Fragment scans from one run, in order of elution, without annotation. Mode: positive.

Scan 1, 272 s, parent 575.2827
strong (>30%): 67.015 142.939 146.921 237.068 435.848 455.329 472.335
medium (5-30%): 70.077 243.116
weak (<5%): 142.974

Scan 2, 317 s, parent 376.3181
strong (>30%): 376.318
medium (5-30%): 89.059 133.084 195.123 295.203 319.128
weak (<5%): 131.067 187.113 226.910 314.261

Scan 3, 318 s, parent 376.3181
strong (>30%): 57.069 71.049 71.084 89.058
medium (5-30%): 102.090 148.033 161.130 186.138 210.840 266.185

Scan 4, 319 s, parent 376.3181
strong (>30%): 57.070
medium (5-30%): 79.052 156.089 197.129

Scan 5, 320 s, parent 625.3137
strong (>30%): 625.312
medium (5-30%): 89.060
weak (<5%): 73.066 131.089 133.084 184.979 244.151 367.868 459.275 467.193

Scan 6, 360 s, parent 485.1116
strong (>30%): 73.028 73.045 81.068 87.042 89.057 91.053 117.072 127.111 279.808 281.054

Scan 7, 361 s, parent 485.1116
strong (>30%): 485.112
weak (<5%): 89.060 95.048 131.087 147.080 178.111 198.116 200.127 248.149 272.183

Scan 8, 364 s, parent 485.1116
strong (>30%): 133.084 485.109
medium (5-30%): 89.059 99.045 171.114 177.110 191.107 204.805 239.150 249.111

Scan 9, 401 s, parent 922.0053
strong (>30%): 922.009
weak (<5%): 411.981 584.952 883.976 905.869

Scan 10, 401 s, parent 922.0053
strong (>30%): 677.980 922.005
medium (5-30%): 52.017 236.960 250.911 433.938 453.940 565.964 595.001 789.990

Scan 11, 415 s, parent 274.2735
strong (>30%): 274.272
medium (5-30%): 57.070 85.101 87.042 104.071 168.077 189.094 212.239 213.239 256.262

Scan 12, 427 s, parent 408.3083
strong (>30%): 57.035 57.070 73.026 201.088 238.158
medium (5-30%): 94.026 133.098 239.177 270.217 284.238

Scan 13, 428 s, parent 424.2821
strong (>30%): 57.071 174.126 295.168 371.218
medium (5-30%): 72.089 141.968 299.181
weak (<5%): 311.255

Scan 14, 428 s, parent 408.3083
strong (>30%): 57.071 81.018
medium (5-30%): 89.057 94.027 108.041 136.072 178.117
weak (<5%): 55.053 109.099 243.280

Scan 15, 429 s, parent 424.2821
strong (>30%): 155.084 296.237
medium (5-30%): 67.053
weak (<5%): 86.061 256.734

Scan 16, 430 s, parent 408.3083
strong (>30%): 57.071 67.053 81.016 94.024 116.957
medium (5-30%): 105.072 119.085

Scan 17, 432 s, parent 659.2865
strong (>30%): 133.086 659.283
medium (5-30%): 177.113 201.111 284.046 302.878 395.990 643.457
weak (<5%): 276.202 616.362

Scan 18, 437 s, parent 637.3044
strong (>30%): 581.239 582.245 637.306
medium (5-30%): 57.068 72.054 83.049 117.092 177.112 525.181 583.249

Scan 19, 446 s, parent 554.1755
strong (>30%): 223.063 355.069 356.070 357.067 371.101
medium (5-30%): 224.064 266.998 281.050 372.102 373.102

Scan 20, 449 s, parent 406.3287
strong (>30%): 55.018 60.043 71.089 81.016 128.061 136.990 287.145 373.161
medium (5-30%): 142.936 336.268

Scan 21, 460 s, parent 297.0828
strong (>30%): 265.020 281.050 282.051 283.050
medium (5-30%): 55.053 73.047 109.100 208.030 209.130 224.841

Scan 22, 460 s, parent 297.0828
strong (>30%): 73.046 248.987
medium (5-30%): 55.055 75.043 105.070 131.084 191.999 205.016 207.034 249.996

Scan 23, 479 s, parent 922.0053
strong (>30%): 922.006
medium (5-30%): 90.013 147.994 250.910 321.925 453.954 543.962 545.959 677.979 790.989

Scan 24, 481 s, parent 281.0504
strong (>30%): 265.020 281.051
medium (5-30%): 73.046 248.989 249.990 266.019 267.016
weak (<5%): 100.074 149.131 268.017

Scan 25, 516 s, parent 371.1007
strong (>30%): 73.046
medium (5-30%): 57.070 74.049 75.027 161.095 191.003 203.001 206.015 250.968 252.963

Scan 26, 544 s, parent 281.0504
strong (>30%): 73.046 83.086 265.019 266.019 281.050
medium (5-30%): 73.028 100.074 249.986 266.997 267.018

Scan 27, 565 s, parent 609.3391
strong (>30%): 281.051 609.339
medium (5-30%): 73.046 207.031 223.063 266.999 282.052 355.071
weak (<5%): 85.065 373.196

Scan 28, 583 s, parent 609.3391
strong (>30%): 609.339
weak (<5%): 177.110 223.063 281.051 355.067 401.981 415.043 463.425 489.053 565.563

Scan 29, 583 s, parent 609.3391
strong (>30%): 609.339
medium (5-30%): 57.069 73.046 74.031 157.098 207.030 282.279 355.067
weak (<5%): 281.053 311.311

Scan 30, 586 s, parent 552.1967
strong (>30%): 223.063 281.050 355.070 356.069 357.067 371.099
medium (5-30%): 73.046 221.084 341.017 372.102

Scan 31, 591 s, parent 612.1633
strong (>30%): 223.063 281.051 282.051 297.081 355.069 356.070
medium (5-30%): 224.066 298.083 299.081 357.068

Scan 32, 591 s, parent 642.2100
strong (>30%): 281.049 355.069 371.101
medium (5-30%): 223.065 237.078 356.070 357.069 372.101 373.098 429.089

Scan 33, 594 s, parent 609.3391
strong (>30%): 609.340
medium (5-30%): 281.048 355.066
weak (<5%): 189.161 297.082 305.242 310.312 400.985 565.558 566.571

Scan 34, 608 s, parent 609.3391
strong (>30%): 609.340
weak (<5%): 85.068 89.040 109.100 131.087 177.128 281.051 443.166 499.246 554.274

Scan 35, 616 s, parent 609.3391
strong (>30%): 609.340
weak (<5%): 57.071 71.086 146.000 197.080 281.053 297.077 313.214 355.068 563.540

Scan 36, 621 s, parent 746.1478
strong (>30%): 223.063 281.053 297.083 298.082 415.034 417.035 431.067 489.052 490.056 491.055

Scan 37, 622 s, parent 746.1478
strong (>30%): 73.047 147.065 207.031 281.050
medium (5-30%): 74.049 208.036 209.028 225.060 248.989 401.986

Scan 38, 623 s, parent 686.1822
strong (>30%): 223.063 281.051 297.082 355.069 356.070 371.101 373.098
medium (5-30%): 357.069 372.101 429.089

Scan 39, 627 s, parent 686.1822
strong (>30%): 355.069 356.070 371.100
medium (5-30%): 223.063 266.997 281.050 297.083 357.068 372.102 373.099

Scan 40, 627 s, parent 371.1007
strong (>30%): 73.046 207.032 222.937 250.964
medium (5-30%): 75.043 115.000 191.003 203.001 206.993 249.990

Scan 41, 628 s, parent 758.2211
strong (>30%): 281.050 429.088 758.221
medium (5-30%): 207.032 221.083 283.048 355.068 503.106 504.108 505.106

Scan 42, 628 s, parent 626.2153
strong (>30%): 223.062 281.051 355.072
medium (5-30%): 283.050 356.066 372.099 429.084 430.088 431.081 445.117

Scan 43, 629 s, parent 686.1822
strong (>30%): 223.063 281.050 297.081 355.069 371.101
medium (5-30%): 298.082 356.070 357.069 372.102 429.089

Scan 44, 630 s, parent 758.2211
strong (>30%): 221.085 281.050 355.070 429.088 503.108 504.106
medium (5-30%): 282.051 430.089 505.106 758.223

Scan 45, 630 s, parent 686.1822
strong (>30%): 223.064 297.080 355.070 356.068 371.102
medium (5-30%): 281.050 357.067 372.103 373.097 429.085

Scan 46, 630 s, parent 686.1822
strong (>30%): 73.046 223.064 281.051 355.070
medium (5-30%): 147.065 207.030 266.997 282.051 341.018 357.071

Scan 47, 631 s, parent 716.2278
strong (>30%): 237.078 297.081 355.070 371.107 429.087
medium (5-30%): 223.061 310.281 356.072 372.101 431.092

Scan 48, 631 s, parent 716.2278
strong (>30%): 73.046 237.077 267.020 281.049 309.280 342.021 355.071
medium (5-30%): 266.999 310.277 341.015

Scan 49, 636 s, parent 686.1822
strong (>30%): 73.047 207.030 223.062 224.060 266.999 281.052 283.047 342.017 355.069
medium (5-30%): 341.018

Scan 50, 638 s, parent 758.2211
strong (>30%): 281.051 283.048 341.016 355.070 429.088 503.105 504.108 758.222
medium (5-30%): 221.085 505.104

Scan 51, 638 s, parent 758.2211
strong (>30%): 73.046 147.065 221.084 281.050 282.050 341.018
medium (5-30%): 207.032 326.965 342.017 355.067

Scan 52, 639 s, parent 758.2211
strong (>30%): 221.083 281.049 429.088 503.109 758.217
medium (5-30%): 282.050 283.046 430.089 504.106 505.106

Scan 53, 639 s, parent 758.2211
strong (>30%): 73.046 147.065 281.050 341.017
medium (5-30%): 207.030 221.083 282.052 326.968 342.016 415.034

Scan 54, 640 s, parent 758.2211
strong (>30%): 281.050 282.052 429.088 503.106 504.107 505.103 758.221
medium (5-30%): 221.082 415.036 430.092

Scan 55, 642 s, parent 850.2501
strong (>30%): 281.050 355.070 371.101 372.102 429.089 445.118 446.118
medium (5-30%): 223.065 356.070 447.117

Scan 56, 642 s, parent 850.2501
strong (>30%): 73.046 281.050 341.019 355.071 356.070
medium (5-30%): 223.062 267.000 342.019 343.015 357.067

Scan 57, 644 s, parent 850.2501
strong (>30%): 281.051 355.070 356.070 371.101 372.100 445.120
medium (5-30%): 357.068 373.098 446.123 447.118

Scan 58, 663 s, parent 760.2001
strong (>30%): 223.062 355.070 371.102 372.101
medium (5-30%): 281.053 356.071 357.063 373.100 447.116 760.202

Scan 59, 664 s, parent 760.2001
strong (>30%): 73.047 147.065 207.031 223.063 224.066 266.997 281.051 341.015 355.070 357.070

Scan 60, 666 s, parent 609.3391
strong (>30%): 70.065 88.075 368.331
medium (5-30%): 107.086 282.273

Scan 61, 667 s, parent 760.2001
strong (>30%): 355.069 371.100 372.102
medium (5-30%): 223.063 281.050 297.083 356.071 373.099 429.087 445.120

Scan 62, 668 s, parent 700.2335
strong (>30%): 73.047 223.062 266.998 281.051 282.051 341.017 355.070
medium (5-30%): 147.066 267.998 342.018

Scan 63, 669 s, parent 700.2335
strong (>30%): 281.050 355.069 371.101 372.102 445.120
medium (5-30%): 223.062 297.082 356.072 373.099 429.088

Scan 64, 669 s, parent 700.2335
strong (>30%): 73.047 266.999 281.050 341.017 355.069
medium (5-30%): 147.065 207.032 223.063 267.998 356.070

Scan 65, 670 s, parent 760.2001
strong (>30%): 355.069 371.100 372.102 373.097
medium (5-30%): 223.063 281.050 356.070 429.089 445.122 446.118

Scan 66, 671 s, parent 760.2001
strong (>30%): 355.070 371.101 372.102
medium (5-30%): 223.063 281.049 297.080 356.072 357.067 373.099 429.086

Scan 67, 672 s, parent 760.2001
strong (>30%): 73.046 223.063 266.998 281.051 355.069 356.071 357.067
medium (5-30%): 207.032 282.050 341.018

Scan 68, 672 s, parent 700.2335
strong (>30%): 355.068 371.102 372.101 431.091
medium (5-30%): 281.051 341.015 342.017 356.073 429.084 503.298

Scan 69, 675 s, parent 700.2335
strong (>30%): 73.047 207.031 266.999 281.050 355.070
medium (5-30%): 147.065 267.996 268.999 282.054 356.070

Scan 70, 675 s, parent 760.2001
strong (>30%): 223.063 355.070 356.069 371.100 429.090 431.083
medium (5-30%): 281.052 357.065 372.100 373.100

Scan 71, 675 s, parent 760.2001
strong (>30%): 73.046 74.047 223.063 266.998 281.050 282.050 355.069 356.067
medium (5-30%): 341.018 400.983

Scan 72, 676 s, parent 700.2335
strong (>30%): 355.069 356.069 371.100 373.098
medium (5-30%): 223.062 266.999 281.050 357.066 369.120 372.104

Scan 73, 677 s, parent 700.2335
strong (>30%): 73.046 266.999 281.050 355.068
medium (5-30%): 147.064 223.063 267.998 268.996 282.051 283.049

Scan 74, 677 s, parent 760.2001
strong (>30%): 73.046 221.084 223.062 282.047 297.081 355.071 356.061 371.101 429.088 505.100

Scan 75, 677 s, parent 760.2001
strong (>30%): 73.046 147.064 223.061 266.998 281.050 341.016 355.069
medium (5-30%): 342.015 357.068 400.984

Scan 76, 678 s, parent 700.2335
strong (>30%): 223.061 355.068 356.069 371.099 372.097
medium (5-30%): 89.059 281.049 341.336 369.124 431.087

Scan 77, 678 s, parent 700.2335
strong (>30%): 73.047 147.066 266.999 281.049 326.970 356.067
medium (5-30%): 61.011 133.084 207.034 223.064

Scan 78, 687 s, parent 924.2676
strong (>30%): 355.069 356.070 371.101 372.101 373.098 429.089 430.089 445.120 446.120
medium (5-30%): 223.063

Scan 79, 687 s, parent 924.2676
strong (>30%): 73.046 281.050 341.017 355.069
medium (5-30%): 147.065 266.997 356.069 357.068 371.098 429.089

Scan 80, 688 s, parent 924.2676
strong (>30%): 355.069 371.101 372.101 429.088 445.118
medium (5-30%): 297.083 356.069 373.099 430.089 446.122

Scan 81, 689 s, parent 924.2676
strong (>30%): 355.069 371.102 372.101 429.088 445.121 446.121
medium (5-30%): 223.064 281.051 356.069 430.089

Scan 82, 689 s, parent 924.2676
strong (>30%): 281.051 341.017 355.069 356.069
medium (5-30%): 73.047 147.065 223.064 266.997 342.019 357.067

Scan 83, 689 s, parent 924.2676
strong (>30%): 73.046 266.998 281.050
medium (5-30%): 147.064 207.030 223.063 267.999 341.016 342.018 355.069

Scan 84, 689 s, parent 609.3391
strong (>30%): 609.338
medium (5-30%): 147.062 221.084 281.049 355.069 356.071
weak (<5%): 119.070 207.032 223.079 266.996

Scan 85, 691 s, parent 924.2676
strong (>30%): 73.046 147.065 266.999
medium (5-30%): 74.048 207.031 221.084 281.051 282.049 341.021 355.068

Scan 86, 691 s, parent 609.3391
strong (>30%): 221.083 355.069 356.069 609.339
medium (5-30%): 73.047 147.063 223.081 281.052 357.066 489.052

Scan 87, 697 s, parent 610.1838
strong (>30%): 355.070 356.070
medium (5-30%): 73.047 147.065 221.084 266.998 281.050 357.068 415.036 610.182

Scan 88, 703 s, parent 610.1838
strong (>30%): 221.085 355.069 356.070
medium (5-30%): 73.046 147.066 222.085 281.051 357.067 415.035 610.185

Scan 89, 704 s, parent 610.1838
strong (>30%): 221.084 281.050 355.069 356.069
medium (5-30%): 73.048 147.064 266.995 357.067 371.100 417.028

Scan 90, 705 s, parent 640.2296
strong (>30%): 237.079
medium (5-30%): 238.080 239.076 311.099
weak (<5%): 237.130 312.097 369.118 385.118 411.310 640.229

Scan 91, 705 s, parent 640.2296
strong (>30%): 237.078
medium (5-30%): 73.046 207.067 238.079 239.078 311.098
weak (<5%): 147.064 208.033 281.053 555.256

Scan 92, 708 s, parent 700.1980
strong (>30%): 237.079
medium (5-30%): 101.057 163.060 223.079 238.081 239.076 285.276 341.020 429.086 446.085

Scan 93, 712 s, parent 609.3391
strong (>30%): 355.068 609.340
medium (5-30%): 221.084 281.053 356.068 357.068
weak (<5%): 73.048 371.097 374.100 416.040

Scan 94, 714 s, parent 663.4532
strong (>30%): 57.070 439.203 495.265 496.269
medium (5-30%): 327.076 383.140 384.142 440.207 497.271 551.326

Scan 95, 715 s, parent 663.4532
strong (>30%): 439.203 495.266 496.268
medium (5-30%): 57.070 327.076 383.140 440.206 497.271 551.327 552.330

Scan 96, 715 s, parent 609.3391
strong (>30%): 609.340
medium (5-30%): 282.053 355.069 357.065
weak (<5%): 221.084 281.048 356.068 357.000 371.104 402.982

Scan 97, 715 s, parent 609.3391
strong (>30%): 73.046 266.999 609.337
medium (5-30%): 74.045 83.086 147.066 221.087 268.997 355.071 400.984

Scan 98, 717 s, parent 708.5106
strong (>30%): 607.389 608.397 663.450 664.455
medium (5-30%): 162.910 439.205 551.330 552.328 609.394 665.461

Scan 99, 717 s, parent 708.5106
strong (>30%): 57.070 327.076 383.142 439.203
medium (5-30%): 329.081 384.142 440.207 455.330 495.268 496.263

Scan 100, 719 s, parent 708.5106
strong (>30%): 663.450 664.458 708.500
medium (5-30%): 294.235 335.180 426.381 588.415 607.225 607.392 608.391

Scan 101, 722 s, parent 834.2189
strong (>30%): 281.049 356.071 371.101 372.102 373.099 429.086 445.120 446.122
medium (5-30%): 223.063 834.215

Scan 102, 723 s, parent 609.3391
strong (>30%): 609.341
medium (5-30%): 73.047 147.063 221.083 242.246 281.051 341.013 401.980 415.339
weak (<5%): 173.095

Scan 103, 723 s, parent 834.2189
strong (>30%): 73.046 147.063 223.064 266.999 281.051 282.049 341.017 355.069 356.069
medium (5-30%): 207.031

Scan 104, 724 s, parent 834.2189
strong (>30%): 73.047 223.064 266.998 281.050 341.016 355.070 356.071
medium (5-30%): 147.064 283.048 357.068

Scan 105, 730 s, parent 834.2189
strong (>30%): 73.047 223.062 281.049 341.016 355.069 357.068
medium (5-30%): 147.065 266.999 282.050 356.070

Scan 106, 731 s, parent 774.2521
strong (>30%): 355.069 371.100 372.100 373.097 445.120
medium (5-30%): 223.063 281.049 297.083 356.070 429.087

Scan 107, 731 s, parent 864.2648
strong (>30%): 355.069 356.070 357.067 371.100 429.090
medium (5-30%): 237.078 281.051 372.102 445.122 446.120

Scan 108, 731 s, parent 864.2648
strong (>30%): 73.047 237.078 266.997 281.049 341.018 355.067 356.070
medium (5-30%): 147.064 221.081 343.013

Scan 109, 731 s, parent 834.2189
strong (>30%): 355.069 371.100 372.101 373.097 445.118 446.118
medium (5-30%): 223.063 356.072 429.087 430.090

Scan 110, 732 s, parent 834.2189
strong (>30%): 73.047 223.061 266.999 281.051 282.051 341.016 355.069 356.070
medium (5-30%): 147.064 357.066

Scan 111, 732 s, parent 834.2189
strong (>30%): 73.046 223.062 266.999 281.051 341.019 355.069
medium (5-30%): 207.033 267.998 356.071 357.066

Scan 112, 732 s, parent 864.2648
strong (>30%): 237.079 355.070 356.069 371.099 372.100
medium (5-30%): 223.062 281.049 341.016 429.085 445.121

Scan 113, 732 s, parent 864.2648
strong (>30%): 73.047 237.077 266.998 281.053 341.017 342.017 355.071 356.072
medium (5-30%): 147.064 207.032

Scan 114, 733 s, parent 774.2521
strong (>30%): 355.069 357.064 371.102 372.101
medium (5-30%): 281.049 297.078 341.014 430.086 447.115 519.138

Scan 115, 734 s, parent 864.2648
strong (>30%): 355.069 371.101 372.096 373.097 430.091 445.119
medium (5-30%): 281.054 297.081 446.119 732.349

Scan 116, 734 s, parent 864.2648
strong (>30%): 73.046 74.047 208.028 237.078 266.998 281.051 341.015 342.014 355.067 357.067

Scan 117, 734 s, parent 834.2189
strong (>30%): 73.046 223.063 266.997 281.050 355.069 356.070
medium (5-30%): 147.065 282.054 341.020 357.066

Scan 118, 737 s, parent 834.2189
strong (>30%): 355.069 371.101 372.103 373.100
medium (5-30%): 223.064 297.083 356.069 429.087 430.089 445.119

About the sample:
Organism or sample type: Tunicata
MS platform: 6545 Q-TOF LC/MS
Preparation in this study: Tunicate extracts, some SPE fractions, analysed on an Agilent 6545 Q-TOF LC/MS.
Material: tunicate
Method: Agilent 6545 Q-TOF LC/MS
Project: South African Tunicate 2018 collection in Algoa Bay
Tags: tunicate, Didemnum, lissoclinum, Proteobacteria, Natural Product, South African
